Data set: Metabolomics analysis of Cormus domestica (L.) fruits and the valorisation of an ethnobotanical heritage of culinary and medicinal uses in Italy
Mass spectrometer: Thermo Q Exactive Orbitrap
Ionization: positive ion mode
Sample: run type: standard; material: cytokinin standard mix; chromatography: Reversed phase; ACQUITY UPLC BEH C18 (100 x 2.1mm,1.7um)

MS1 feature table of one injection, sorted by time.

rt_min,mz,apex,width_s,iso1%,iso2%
12.29,159.9670,3.4e5,3,-,-
12.29,495.3806,5.2e5,3,-,-
12.29,416.3732,4.2e5,33,-,-
12.30,149.0068,1.0e6,18,-,-
12.30,253.1044,5.0e5,108,-,-
12.30,271.0399,3.5e5,2,-,-
12.30,101.0031,3.1e5,5,-,-
12.30,149.0230,1.5e6,4,-,-
12.30,448.8629,1.4e6,87,-,-
12.30,193.1309,4.3e5,116,-,-
12.30,287.1324,3.9e5,8,-,-
12.30,217.1432,3.7e5,7,-,-
12.30,132.1017,3.1e5,8,-,-
12.30,212.9352,3.0e5,3,-,-
12.30,237.0738,2.9e5,6,-,-
12.30,144.1381,2.8e5,5,-,-
12.31,215.0523,3.7e5,2,-,-
12.31,104.0704,3.6e5,7,-,-
12.31,326.9029,2.8e5,7,-,-
12.31,702.8630,8.8e5,91,-,-
12.31,306.9320,4.0e5,26,-,-
12.32,100.0756,3.4e5,5,-,-
12.32,99.0439,3.4e5,3,-,-
12.32,115.0752,3.4e5,21,-,-
12.32,125.0959,3.4e5,3,-,-
12.32,223.0487,3.3e5,6,-,-
12.33,202.1799,3.8e5,36,-,-
12.33,149.9718,3.5e5,14,-,-
12.33,227.0886,2.9e5,4,-,-
12.33,128.1432,7.1e5,121,-,-
12.33,367.2452,3.2e5,7,-,-
12.33,91.0388,3.0e5,3,-,-
12.33,285.1307,2.9e5,11,-,-
12.34,172.9877,7.9e5,33,-,-
12.34,230.9660,4.0e5,18,-,-
12.34,155.0676,3.8e5,26,-,-
12.34,199.0576,3.1e5,3,-,-
12.35,297.1960,1.4e6,131,-,-
12.35,173.0418,1.2e6,123,-,-
12.35,369.2972,4.8e5,69,-,-
